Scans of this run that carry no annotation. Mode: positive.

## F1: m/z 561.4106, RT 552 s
m/e,Relative intensity
561.4124,100.0
559.3907,18.0
559.4353,10.2
523.4123,9.1
300.2820,8.3
544.5057,7.5
109.1018,7.3
237.1062,7.3
269.2509,7.0
239.2263,6.7
434.2151,6.7
291.2691,6.5
145.0998,5.9
179.1171,5.9
223.1170,5.9
345.2639,5.9
167.1069,5.6
260.2419,5.6
225.1111,5.4
243.2127,5.4
277.1792,5.4
291.1978,5.4
365.1285,5.4
192.1801,5.1
203.1843,5.1
276.2333,5.1
558.4045,5.1
262.2492,4.8
277.2169,4.8
526.4434,4.8
545.5040,4.3
546.5020,4.3

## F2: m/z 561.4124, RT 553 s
m/e,Relative intensity
561.4084,100.0
559.3834,33.9
544.4960,9.5
137.1344,8.0
545.4572,7.4
277.1428,7.1
283.1525,7.1
211.1737,6.8
255.2222,6.8
262.2524,6.8
211.1160,6.2
219.1347,6.2
287.1914,6.2
289.2638,6.2
445.3974,6.2
546.5107,6.2
215.1767,6.0
233.2250,6.0
277.1659,6.0
406.2761,5.7
505.4237,5.7
547.5208,5.7
558.4386,5.7
109.1000,5.1
523.4333,4.2
524.4128,3.9

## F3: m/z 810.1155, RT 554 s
m/e,Relative intensity
810.1133,100.0
283.2623,77.4
284.2646,30.3
365.1351,27.0
173.1488,22.1
231.1934,21.7
117.0893,17.6
807.5989,17.2
807.0923,14.8
233.1700,13.5
183.2141,13.1
634.5809,13.1
229.1472,12.7
269.7197,11.5
413.3800,11.1
329.2007,10.7
89.0587,10.2
201.1095,9.8
273.1360,9.8
275.2100,9.8
367.1944,9.8
395.3647,9.4
427.2847,9.4
539.4424,9.4
725.6974,9.4
115.0771,9.0
137.0925,9.0
183.1097,9.0
214.1514,9.0
341.2895,9.0
505.4060,9.0
543.4023,9.0
597.4382,9.0
796.4940,9.0

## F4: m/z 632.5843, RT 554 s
m/e,Relative intensity
283.2606,100.0
632.5798,13.7
284.2661,10.8
629.4744,8.5
337.1055,7.5
616.5506,6.2
433.3565,6.0
434.3561,6.0
630.4733,6.0
243.1725,5.6
615.5588,5.6
427.3593,5.2
137.1323,5.0
269.7132,5.0
153.1204,4.8
243.1105,4.8
275.1968,4.8
301.2199,4.8
377.3288,4.8
429.2951,4.8
342.2636,4.6
357.2308,4.6
549.4673,4.6
119.0848,4.4
261.1075,4.4
431.3737,4.4
470.3937,4.4
620.3874,4.4
629.5330,4.4
101.0572,4.2
110.1009,4.2
173.1501,4.2
231.1918,4.2
233.1765,4.2
117.0885,4.0
127.9145,4.0

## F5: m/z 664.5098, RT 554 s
m/e,Relative intensity
664.5113,100.0
173.1545,53.8
656.5046,48.7
661.4895,47.0
365.1307,43.6
395.3707,35.0
658.4913,32.5
661.4728,32.5
662.5341,30.8
661.8500,25.6
337.1115,23.9
662.4732,23.9
115.0771,23.1
630.5007,23.1
652.4901,23.1
115.1098,22.2
181.1237,22.2
269.2571,22.2
660.6001,22.2
175.1297,21.4
195.1184,21.4
275.2166,21.4
280.2029,21.4
327.7594,21.4
365.3186,21.4
655.9830,21.4
400.2595,20.5
519.4111,20.5
662.1647,20.5
187.1478,19.7
295.2629,19.7
379.2351,19.7
545.4202,19.7

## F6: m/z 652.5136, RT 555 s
m/e,Relative intensity
337.1032,100.0
361.2372,71.9
411.3599,52.0
379.2460,39.0
652.5114,37.2
297.1681,33.5
380.2445,24.2
338.1018,23.9
362.2378,23.6
209.1149,17.2
267.1598,17.2
304.2336,12.7
298.1740,12.4
167.1056,11.8
265.1451,11.8
381.2522,11.8
135.1110,11.5
183.0995,10.6
307.1874,10.6
195.1016,10.3
231.1902,10.3
293.1641,10.0
279.1549,9.7
111.0793,9.4
268.1676,9.4
283.2600,9.4
257.1517,9.1
321.2438,9.1
151.1072,8.5
205.0846,8.5
97.0642,8.2
337.2683,7.9
143.1093,7.6
184.0761,7.6
649.5199,7.6
109.0647,7.3

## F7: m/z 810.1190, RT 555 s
m/e,Relative intensity
810.1169,100.0
283.2614,63.3
365.1339,25.7
173.1516,24.1
806.5881,24.1
807.6041,23.7
808.1069,21.0
233.1724,17.8
231.1939,16.6
117.0901,16.2
793.5769,15.4
215.1629,15.0
284.2624,14.2
289.2435,13.4
803.9003,13.4
115.1096,13.0
277.2122,11.5
645.4648,11.1
670.5039,10.7
777.5913,10.7
632.7088,10.3
761.5090,10.3
148.1233,9.9
195.1461,9.9
225.8933,9.9
518.2380,9.9
775.5635,9.9
801.6133,9.9
808.5475,9.9
135.1024,9.5
177.0900,9.5
229.0899,9.5
232.1802,9.5
323.1896,9.5
682.9735,9.5
191.1672,9.1

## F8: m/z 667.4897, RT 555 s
m/e,Relative intensity
664.5090,100.0
667.4865,91.0
665.0110,62.0
665.5087,58.8
655.9894,27.2
365.1333,22.9
173.1562,21.9
656.4994,20.4
115.1096,19.4
117.0906,16.5
656.9998,16.5
663.5405,16.1
369.2600,14.7
389.2320,12.9
283.2595,12.5
362.2296,12.5
377.2475,12.2
108.0863,11.5
658.4701,11.1
665.7834,11.1
139.1134,10.4
665.9042,10.4
156.0843,10.0
158.1302,9.7
346.2102,9.7
643.5972,9.7
665.4284,9.7
285.8687,9.3
397.3886,9.3
405.3388,9.3
166.1625,9.0
232.2059,9.0
337.1033,9.0

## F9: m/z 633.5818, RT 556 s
m/e,Relative intensity
283.2617,100.0
284.2648,24.9
633.5848,19.7
433.3509,16.6
631.4592,12.4
258.1953,9.3
337.1004,8.8
434.3447,8.3
247.1694,7.0
631.3992,7.0
283.1557,6.7
119.0956,6.5
321.2375,6.5
111.0437,6.2
156.0892,6.2
257.2314,6.2
295.2729,6.2
116.0602,6.0
137.1343,6.0
241.1829,6.0
283.2227,6.0
445.2756,6.0
197.1341,5.7
285.2684,5.7
289.1427,5.7
334.1792,5.7
117.0927,5.4
149.0952,5.4
250.8935,5.4
253.1344,5.4
293.2131,5.4
341.2707,5.4
398.3880,5.4
631.5491,5.4
183.2086,5.2
187.0715,5.2

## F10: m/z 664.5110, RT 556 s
m/e,Relative intensity
664.5067,100.0
656.4962,17.8
173.1526,7.8
662.4930,7.6
655.9964,6.5
662.4852,5.1
337.1003,4.7
661.4918,4.6
651.4835,4.0
117.0882,3.9
658.4654,3.9
115.1088,3.6
485.3333,3.6
662.1641,3.5
659.4777,3.4
233.1776,3.3
269.2520,3.2
656.9993,3.2
660.6046,3.2
658.9702,3.1
363.2103,2.9
661.8264,2.9
385.1927,2.8
349.2501,2.8
603.4518,2.8
269.7186,2.7
417.7852,2.7
598.4488,2.6
662.5822,2.6
157.1167,2.4

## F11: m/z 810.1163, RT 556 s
m/e,Relative intensity
810.1141,100.0
283.2617,45.3
173.1525,37.8
807.5905,19.4
115.1102,15.7
284.2646,10.9
117.0915,9.9
153.0907,9.9
808.5916,9.7
365.1358,8.7
807.5457,8.5
806.5812,8.0
791.6247,7.3
504.3513,7.0
806.9187,7.0
116.1180,6.8
801.1009,6.8
279.1553,6.5
291.2158,6.5
473.3689,6.5
806.1395,6.5
227.2009,6.1
312.2115,6.1
497.3080,6.1
807.3593,6.1
147.0871,5.8
185.1458,5.8
308.2475,5.8
157.1167,5.6
174.1548,5.6
503.3204,5.6
808.4859,5.6

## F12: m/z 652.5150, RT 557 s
m/e,Relative intensity
337.1032,100.0
411.3600,51.9
338.1057,26.4
438.3426,13.2
309.1678,11.2
652.5231,10.9
173.1557,9.7
649.4699,9.7
167.0966,8.6
265.1494,8.6
223.1347,8.3
412.3706,8.3
269.7227,8.0
283.2578,8.0
307.2465,8.0
361.2399,8.0
108.0845,7.2
323.1898,7.2
115.1082,6.9
323.2930,6.9
115.0706,6.6
155.0997,6.6
195.1349,6.6
215.1823,6.6
227.1260,6.6
231.1946,6.6
279.1664,6.6
279.1951,6.6
289.2907,6.6
369.2474,6.6
621.4619,6.6
206.1964,6.3
214.1133,6.3
241.1427,6.3
330.2148,6.3
362.2316,6.3

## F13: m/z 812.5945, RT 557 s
m/e,Relative intensity
812.5953,100.0
809.6163,97.0
810.1163,89.0
810.6153,77.1
117.0889,20.2
283.2620,20.0
173.1508,19.3
808.7029,16.8
810.6909,15.9
365.1328,13.2
231.1898,10.4
366.1378,10.2
284.2656,9.3
115.1092,8.1
133.0856,8.1
810.5275,8.1
337.1026,7.6
233.1732,7.0
623.4462,7.0
801.0995,6.8
500.3519,6.6
575.4980,6.2
810.8828,6.2
473.3490,5.9
501.2865,5.9
629.4374,5.9
120.0891,5.7
499.3423,5.7
99.0803,5.5
389.2727,5.5
456.2672,5.3
501.3421,5.3
561.3869,5.3

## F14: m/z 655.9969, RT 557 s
m/e,Relative intensity
309.2789,100.0
411.3614,64.1
401.2274,51.5
655.9960,43.0
231.1932,40.4
412.3667,40.4
269.7159,29.2
653.5302,26.7
365.1311,21.1
361.2287,20.7
338.1047,19.3
115.1080,18.9
174.1617,17.4
233.1750,17.4
298.7358,17.0
173.1516,16.7
283.2580,15.9
379.2462,15.2
337.1024,14.8
652.4360,14.8
111.0793,14.4
313.1589,13.0
399.2973,11.5
329.2582,11.1
241.1931,10.7
267.1495,10.7
301.2335,10.7
191.1397,10.4
272.7194,10.4
310.2776,10.4
315.1695,10.4
97.0622,10.0
109.0649,10.0
116.1138,10.0
270.7196,10.0
284.2662,10.0

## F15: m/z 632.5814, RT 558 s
m/e,Relative intensity
283.2628,100.0
632.5780,31.1
284.2659,19.6
433.3521,14.8
434.3531,10.0
439.3783,8.8
341.2647,7.6
613.4694,7.0
630.4276,6.4
630.4703,6.0
213.1134,5.8
95.0843,5.6
151.0938,5.6
197.1508,5.2
227.1351,5.2
357.2207,5.2
630.4989,5.2
361.2387,5.0
195.1332,4.8
281.2453,4.8
440.3764,4.8
211.1361,4.6
259.1705,4.6
295.1875,4.6
425.3647,4.6
587.4739,4.6
598.4733,4.6
629.0983,4.6
145.0974,4.4
307.2585,4.4
577.4934,4.4
592.2155,4.4
628.9487,4.4
111.0772,4.2
230.8204,4.2
285.2758,4.2

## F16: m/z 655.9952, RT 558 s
m/e,Relative intensity
655.9971,100.0
401.2293,85.6
309.2765,74.8
173.1510,42.3
653.5240,32.2
298.7353,30.4
402.2326,30.1
231.1908,25.9
652.5458,23.1
361.2312,22.4
291.1593,21.3
380.2471,18.5
337.1001,17.1
269.7164,16.4
141.0887,16.1
283.2543,15.0
115.1092,14.3
310.2831,14.3
327.7519,14.3
223.1258,13.6
117.0892,13.3
183.1020,13.3
654.0115,13.3
343.2220,12.6
145.1022,12.2
243.1728,12.2
375.2441,12.2
412.3584,12.2
652.5058,11.9
405.3227,11.5
365.1328,10.8
654.3496,10.8
209.1216,10.5
602.4340,10.5
233.1528,10.1
267.1534,10.1

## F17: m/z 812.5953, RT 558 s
m/e,Relative intensity
812.5903,100.0
809.6139,92.8
810.6177,82.9
810.1136,70.7
284.2649,21.8
115.1093,21.5
283.2595,16.4
173.1522,15.8
808.6807,12.8
117.0908,11.9
337.1053,11.7
231.1961,10.6
499.3400,9.9
365.1306,8.9
808.6063,8.6
233.1714,8.5
366.1369,6.8
301.2140,6.5
809.8380,6.2
660.4705,5.5
176.1365,4.9
500.3393,4.9
809.1088,4.7
809.4698,4.7
291.2110,4.6
505.3430,4.6
483.3481,4.4
803.5931,4.4

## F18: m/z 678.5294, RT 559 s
m/e,Relative intensity
365.1340,100.0
283.2626,58.9
337.1031,51.6
366.1354,27.6
676.6083,19.1
678.5256,19.0
338.1053,9.7
284.2676,6.9
675.4755,6.8
361.2350,6.2
233.1521,5.8
676.5075,5.4
380.2506,5.3
367.1330,4.7
379.2438,4.3
377.2228,4.0
395.3553,4.0
674.9758,3.7
343.2212,3.4
663.4587,3.4
176.1414,3.0
327.2374,2.9
675.5998,2.9
279.1600,2.8
401.2265,2.8
261.1468,2.6
387.7809,2.6
646.4625,2.6
243.0988,2.5
244.1033,2.5
278.1464,2.5
97.0681,2.4
251.1644,2.4
325.2147,2.4
141.0925,2.3
239.1477,2.3

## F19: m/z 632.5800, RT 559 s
m/e,Relative intensity
283.2612,100.0
632.5794,38.8
284.2652,19.2
629.4652,13.9
434.3545,9.9
615.5552,9.9
285.2716,9.5
615.5479,9.5
433.3466,8.6
333.1550,7.0
337.1013,7.0
341.2720,6.8
361.2296,6.3
342.2694,6.1
630.4758,6.1
213.1196,4.8
273.1982,4.8
423.3495,4.6
177.0053,4.4
289.1487,4.4
305.2877,4.4
508.8486,4.4
183.2166,4.2
201.0896,4.2
206.2021,4.2
231.2072,4.2
436.3345,4.2
110.1029,4.0
129.0519,4.0
133.1040,4.0
173.1488,4.0
263.2352,4.0
284.3177,4.0
289.1022,4.0
294.2421,4.0
307.2222,4.0

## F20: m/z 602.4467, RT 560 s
m/e,Relative intensity
602.4480,100.0
317.1715,50.0
227.1312,25.2
588.5283,24.3
567.4634,23.8
600.4191,23.8
599.4235,19.9
570.5048,18.4
109.1017,18.0
245.1313,17.5
565.4750,17.0
599.4647,17.0
365.1326,14.6
125.0612,13.1
189.0535,13.1
231.2040,13.1
232.2088,13.1
286.2451,12.1
301.2126,12.1
568.4812,12.1
145.1021,11.7
317.1064,11.7
424.3860,11.7
133.1016,11.2
277.2616,11.2
433.2375,11.2
173.1042,10.7
183.1142,10.7
557.3661,10.7
566.4429,10.7
194.1196,10.2
275.1568,10.2
297.1888,10.2
318.1729,10.2
412.3702,10.2
119.0846,9.7

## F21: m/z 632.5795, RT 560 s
m/e,Relative intensity
283.2614,100.0
632.5798,37.9
284.2639,19.2
433.3514,9.8
285.2694,7.3
630.4719,7.1
409.3430,6.4
365.1337,6.2
434.3564,6.2
613.4559,6.0
337.1039,5.7
169.1045,5.5
289.2230,5.5
366.1447,5.3
255.1564,5.1
319.1830,5.1
421.2096,4.8
629.4679,4.8
393.3587,4.4
265.2128,4.3
486.8292,4.3
629.4307,4.3
219.2064,4.1
282.2162,4.1
289.1384,4.1
309.2395,4.1
349.2537,4.1
412.3533,4.1
628.9581,4.1
228.1998,3.9
235.1111,3.9
616.5706,3.9
111.0457,3.7
123.0780,3.7
170.1091,3.7
216.0931,3.7

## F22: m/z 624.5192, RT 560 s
m/e,Relative intensity
624.5182,100.0
621.4503,50.2
622.4495,48.3
295.1890,40.4
305.2107,37.4
173.1535,29.8
193.1236,28.3
215.1413,25.3
279.1932,23.4
306.2216,19.6
213.1049,19.3
105.0700,18.1
293.1707,18.1
296.1821,18.1
277.1745,17.7
183.0993,17.0
588.5361,17.0
221.1137,15.5
231.1942,15.5
609.4661,15.5
211.0944,14.7
622.5122,14.3
195.0985,14.0
291.2166,14.0
321.2407,14.0
109.0954,13.2
272.1951,13.2
278.1772,12.8
233.1701,12.5
211.1351,12.1
309.2791,12.1
151.1143,11.3
239.1675,10.9
347.2735,10.9
112.0831,10.6
591.4613,10.6

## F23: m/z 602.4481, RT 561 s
m/e,Relative intensity
411.3581,100.0
602.4460,68.4
412.3612,51.5
317.1693,25.8
413.3638,18.1
318.1751,15.8
599.4305,14.0
91.0535,9.9
600.5171,9.9
261.1049,9.4
365.1316,7.1
93.0710,6.9
125.0999,6.9
307.2009,6.9
311.2599,6.9
356.7729,6.9
211.1676,6.6
123.0791,6.4
151.0581,6.4
157.1077,6.4
216.1661,6.4
232.2177,6.4
349.1681,6.4
588.5366,6.4
141.0923,6.1
164.1514,6.1
227.1992,6.1
283.1453,6.1
297.1682,6.1
424.3647,6.1
96.0696,5.9
124.1180,5.9
193.1236,5.9
231.1918,5.9
287.2145,5.9
567.4791,5.9

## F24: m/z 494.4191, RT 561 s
m/e,Relative intensity
193.1199,100.0
133.0985,27.1
163.0749,24.7
175.1123,23.2
99.0419,20.9
105.0688,18.5
194.1234,15.0
157.1005,12.1
119.0845,11.8
299.2935,11.8
298.2808,8.5
147.1148,8.2
491.3049,7.6
102.0548,7.1
111.0415,6.8
217.1318,6.8
297.2778,6.8
145.0948,6.5
492.4955,6.5
115.0577,6.2
125.0545,6.2
133.0649,6.2
211.1647,6.2
100.0463,5.9
105.0358,5.9
107.0843,5.9
449.3622,5.9
134.1012,5.6
139.1109,5.6
142.0788,5.6
265.1738,5.6
492.4028,5.6
176.1120,5.3
451.3569,4.1

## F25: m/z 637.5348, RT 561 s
m/e,Relative intensity
637.5352,100.0
635.4493,24.5
603.4658,21.9
604.4601,20.4
193.1202,15.2
194.1255,13.0
291.1934,12.3
319.2189,12.3
365.1318,11.9
325.1910,11.2
622.5026,10.8
361.2330,10.4
389.3010,10.4
163.1443,10.0
139.0739,9.7
141.0522,9.7
109.0975,8.9
192.9910,8.9
317.2125,8.9
503.3110,8.9
125.0567,8.6
177.0977,8.6
230.1062,8.6
282.2127,8.6
289.2172,8.6
299.3451,8.6
307.1625,8.6
595.4803,8.6
95.0842,8.2
105.0694,8.2
127.0769,8.2
182.1067,8.2
199.1572,8.2
261.1843,8.2
284.2270,8.2
285.2676,8.2

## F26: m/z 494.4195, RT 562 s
m/e,Relative intensity
193.1205,100.0
133.1002,32.5
147.1137,26.7
105.0691,20.8
194.1242,15.8
175.1109,15.5
99.0425,12.4
297.2773,9.9
119.0853,8.8
134.1054,7.1
163.0742,6.5
132.0875,6.3
239.1462,6.1
298.2790,6.1
91.0534,4.9
142.0747,4.9
101.0572,4.4
104.0631,4.4
176.1142,4.4
342.2999,4.4
93.0692,4.3
105.0389,4.3
148.1257,3.9
109.0644,3.7
131.0817,3.7
157.0987,3.7
197.0084,3.7
97.0622,3.6
100.0448,3.6
118.0789,3.6
133.0627,3.6
492.3503,3.6
120.0869,3.4
191.0956,3.4
222.9031,3.4
479.4046,3.4

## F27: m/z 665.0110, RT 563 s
m/e,Relative intensity
665.0117,100.0
173.1519,16.3
655.9982,15.3
115.1100,11.4
175.1293,11.4
656.5017,10.8
231.1881,7.5
117.0904,7.3
663.4818,6.5
656.9976,6.4
663.4611,6.0
365.1320,5.5
233.1743,5.3
291.2144,5.0
658.4718,5.0
269.7248,4.6
662.4879,4.1
327.7622,4.0
369.2491,3.7
116.1149,3.6
385.7947,3.3
658.9781,3.2
487.3191,3.1
661.4398,3.0
222.1647,2.9
337.1065,2.9
445.3125,2.7
659.9874,2.6
661.4836,2.6

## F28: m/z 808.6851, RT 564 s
m/e,Relative intensity
283.2624,100.0
365.1355,66.3
173.1529,49.5
808.6865,46.2
115.1103,30.2
231.1935,25.7
117.0898,23.1
366.1392,20.9
307.2623,18.4
175.1314,14.5
233.1706,11.9
284.2672,11.0
806.5908,10.8
805.5507,8.9
289.2377,7.4
429.2788,7.1
802.1089,7.1
803.5870,7.1
806.6470,6.9
801.0959,6.7
157.1236,6.5
804.0749,6.5
545.3687,6.1
807.0882,6.1
736.5128,6.0
108.0845,5.8
133.0849,5.8
308.2609,5.8
543.3907,5.8
115.0770,5.6

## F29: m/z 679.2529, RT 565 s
m/e,Relative intensity
365.1335,100.0
337.1019,68.9
366.1380,34.4
283.2587,34.1
677.5300,11.0
338.1020,9.6
379.2482,8.5
284.2665,7.4
677.6024,6.7
327.7557,6.5
380.2457,6.3
267.1583,5.9
361.2382,5.9
367.1424,5.7
377.2349,5.7
676.4889,5.3
401.2338,5.0
663.4482,4.8
95.0843,4.3
215.1417,4.3
676.6074,4.3
221.1554,4.2
121.0629,4.0
605.4734,4.0
209.1447,3.9
229.1893,3.9
389.2624,3.9
395.3661,3.9
191.1081,3.7
285.8352,3.7
378.2368,3.7
235.1662,3.6
272.7057,3.6
281.1354,3.6
283.2261,3.6
311.2920,3.6

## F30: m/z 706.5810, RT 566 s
m/e,Relative intensity
365.1342,100.0
366.1369,35.3
309.2744,13.5
706.5822,10.8
703.6265,10.2
310.2803,8.3
703.5031,7.2
367.1465,6.8
702.6210,6.1
311.2915,5.7
704.5507,5.1
269.2431,4.7
704.5918,4.7
704.6360,4.7
324.2915,4.5
704.5081,4.1
173.1534,3.8
95.0838,3.3
193.1217,3.3
408.2983,3.3
668.4722,3.2
312.2820,3.1
150.1020,3.0
233.1774,3.0
293.1485,3.0
313.1856,3.0
342.2487,3.0
379.2557,3.0
405.2508,3.0
551.4309,3.0
167.1481,2.8
279.1953,2.8
482.3918,2.8
670.5762,2.8
692.4942,2.8
225.0455,2.7

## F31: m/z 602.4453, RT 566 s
m/e,Relative intensity
602.4465,100.0
317.1716,76.2
318.1770,26.7
319.1774,21.3
600.4451,19.1
283.2643,14.4
588.5342,13.7
281.2423,12.6
565.4433,12.3
599.4445,11.9
261.1106,10.5
209.1161,10.1
121.1023,8.7
151.0951,8.7
199.1409,8.7
273.1690,8.7
262.1206,8.3
99.0488,7.9
147.1090,7.9
173.1595,7.9
185.0784,7.9
189.0812,7.9
247.1634,7.9
253.2169,7.9
261.1847,7.9
289.1051,7.9
347.2768,7.9
411.3626,7.9
541.4115,7.9
117.0692,7.6
165.0880,7.6
315.1468,7.6
325.2914,7.6
369.3579,7.6
377.1899,7.6
307.2225,7.2

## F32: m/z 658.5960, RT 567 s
m/e,Relative intensity
309.2766,100.0
658.5958,69.1
401.2254,58.8
402.2366,24.1
310.2800,21.8
321.2449,16.2
375.2155,13.8
656.4929,13.2
231.1971,12.1
655.5096,11.2
404.2472,10.0
655.4501,10.0
655.9971,10.0
321.1653,9.7
395.3624,9.7
655.9534,9.7
133.0812,8.8
119.0848,7.9
317.1753,7.9
95.0844,7.6
184.1060,7.6
656.5681,7.6
173.1506,7.4
307.2729,7.4
365.1263,7.4
388.7842,7.4
641.5769,7.4
348.1925,7.1
403.3243,7.1
97.0956,6.8
283.2553,6.8
644.5010,6.8
656.9824,6.8
657.0333,6.8
221.1762,6.5
256.2377,6.5

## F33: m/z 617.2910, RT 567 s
m/e,Relative intensity
617.2917,100.0
309.2794,19.2
395.3613,13.1
411.3577,11.7
310.2816,11.1
615.4586,10.6
311.2817,9.7
546.4150,9.2
396.3622,8.6
614.4825,8.1
337.0898,7.8
334.3031,7.5
186.1266,7.2
307.1564,7.2
581.4905,7.2
105.0350,6.9
181.0141,6.9
361.2399,6.9
615.5230,6.9
567.3813,6.7
599.4618,6.7
149.0954,6.4
211.1739,6.4
267.1985,6.4
552.4262,6.4
177.0848,6.1
285.2173,6.1
412.3616,6.1
426.4495,6.1
614.4544,6.1
614.5612,6.1
105.0676,5.8
140.1072,5.8
281.2690,5.8
300.2719,5.8
601.4348,5.8

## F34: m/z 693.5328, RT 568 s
m/e,Relative intensity
693.5277,100.0
255.2309,22.1
691.4999,21.5
690.5254,16.8
369.2647,13.5
379.1471,13.5
117.0904,13.0
685.0217,10.2
231.1924,9.4
233.1736,8.8
361.2452,8.6
690.4797,8.6
690.6313,8.6
309.2724,8.0
115.1105,7.5
163.1117,7.2
243.2253,7.2
99.0784,6.9
173.1522,6.9
239.1519,6.9
691.0080,6.9
181.1291,6.6
249.1585,6.6
689.4916,6.6
133.0927,6.4
289.2472,6.4
350.2360,6.4
363.3000,6.4
405.2191,6.4
413.2185,6.4

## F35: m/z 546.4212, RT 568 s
m/e,Relative intensity
546.4233,100.0
233.1132,38.6
371.2341,16.7
370.7386,14.4
328.7537,13.0
193.1351,11.6
290.2116,11.6
336.3164,11.6
543.5070,11.6
277.1827,11.2
330.2406,11.2
160.1166,10.7
172.0911,10.7
199.1689,10.2
107.0701,9.8
201.1322,9.8
247.1711,9.8
299.1498,9.8
526.3398,9.8
121.1067,9.3
135.0841,9.3
147.0776,9.3
189.0867,9.3
265.1421,9.3
296.2340,9.3
347.2472,9.3
417.3308,9.3
519.0218,9.3
289.1660,8.8
345.3159,8.8
473.3616,8.8
544.3971,8.8
251.1162,7.0
543.3823,7.0

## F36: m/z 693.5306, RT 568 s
m/e,Relative intensity
693.5303,100.0
173.1501,17.7
685.0190,15.6
691.5205,15.1
115.1109,13.2
365.1320,9.4
309.2742,9.1
690.5303,8.2
255.2294,8.0
686.5138,8.0
347.2250,7.0
175.1308,6.6
233.1758,6.6
690.6243,6.4
690.4904,6.1
117.0882,5.8
685.5255,5.8
690.5740,5.6
283.2540,5.4
377.2354,5.4
689.5838,5.0
673.5663,4.7
488.0330,4.5
289.2417,4.4
101.0953,4.2
269.7199,4.2
393.2267,4.2
291.2524,4.1
295.1960,4.1
413.2672,3.9
117.0680,3.8

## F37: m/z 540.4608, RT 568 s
m/e,Relative intensity
211.1321,100.0
193.1191,32.1
212.1330,15.9
195.1355,14.2
175.1120,11.5
133.1008,10.6
113.0567,10.2
250.2540,9.1
99.0419,8.9
101.0584,8.9
196.1391,8.7
239.1682,8.7
337.0963,8.5
538.5287,8.1
181.1292,6.6
221.1526,6.6
119.0892,6.4
283.1762,6.4
157.0945,6.2
272.1907,5.9
137.0973,5.7
129.0526,5.5
111.0775,5.3
152.9951,5.3
505.4214,5.3
151.1160,5.1
191.1372,5.1
243.1726,5.1
134.1061,4.9
194.1235,4.9
237.1523,4.9
268.2526,4.9
528.9979,4.9
167.0531,4.7
177.1299,4.7
283.2772,4.7

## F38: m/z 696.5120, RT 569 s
m/e,Relative intensity
694.0323,100.0
693.5294,98.1
696.5104,66.2
694.5339,43.6
173.1527,16.6
381.1091,8.2
115.1107,8.0
685.5214,8.0
694.6068,7.5
163.1142,7.3
174.1537,6.3
117.0882,6.2
231.1940,5.9
685.0237,5.7
363.2577,5.6
151.1092,5.4
687.4977,5.3
153.0910,5.2
191.1784,5.2
233.1772,5.0
309.2796,5.0
227.1671,4.9
694.4726,4.9
305.2499,4.6
693.0414,4.4
337.1006,4.3
359.2238,4.3
679.5406,4.0
525.3369,3.9

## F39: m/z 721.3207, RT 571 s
m/e,Relative intensity
721.3197,100.0
283.2628,49.2
718.6212,17.4
718.5342,15.0
719.5050,14.3
284.2644,13.7
221.1435,13.4
307.2597,13.1
719.5430,12.2
177.0918,10.3
717.5356,9.7
173.1567,9.3
683.5903,9.3
356.7846,8.4
303.8929,7.8
333.2930,7.8
578.8798,7.8
137.0946,7.5
245.1606,7.5
368.2694,7.5
97.0603,7.2
111.0416,7.2
131.0886,7.2
145.0966,7.2
357.2040,7.2
439.4757,7.2
545.2389,7.2
717.5781,7.2
105.0307,6.9
107.0823,6.9
174.1549,6.9
235.1021,6.9
323.2790,6.9
336.1775,6.9
427.3404,6.9
145.0567,6.5

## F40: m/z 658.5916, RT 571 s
m/e,Relative intensity
309.2757,100.0
658.5930,43.9
310.2821,22.4
404.2462,13.6
641.5624,13.6
656.4890,13.6
655.4971,11.3
311.2918,10.5
319.1812,10.5
365.1263,9.9
337.1023,8.8
460.3709,8.8
309.3481,8.5
620.5089,8.5
267.1527,8.2
153.1326,7.4
173.1558,7.4
203.1446,7.1
306.2647,7.1
427.3453,7.1
234.1900,6.8
622.5182,6.8
185.0701,6.5
283.2641,6.5
307.2083,6.5
511.3948,6.5
123.0783,6.2
185.1161,6.2
211.0899,6.2
228.1700,6.2
253.1377,6.2
255.2296,6.2
363.2622,6.2
109.0603,5.9
227.1950,5.9
254.2428,5.9

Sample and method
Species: Homo sapiens
MS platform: maXis
Run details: material: skin swab
Title: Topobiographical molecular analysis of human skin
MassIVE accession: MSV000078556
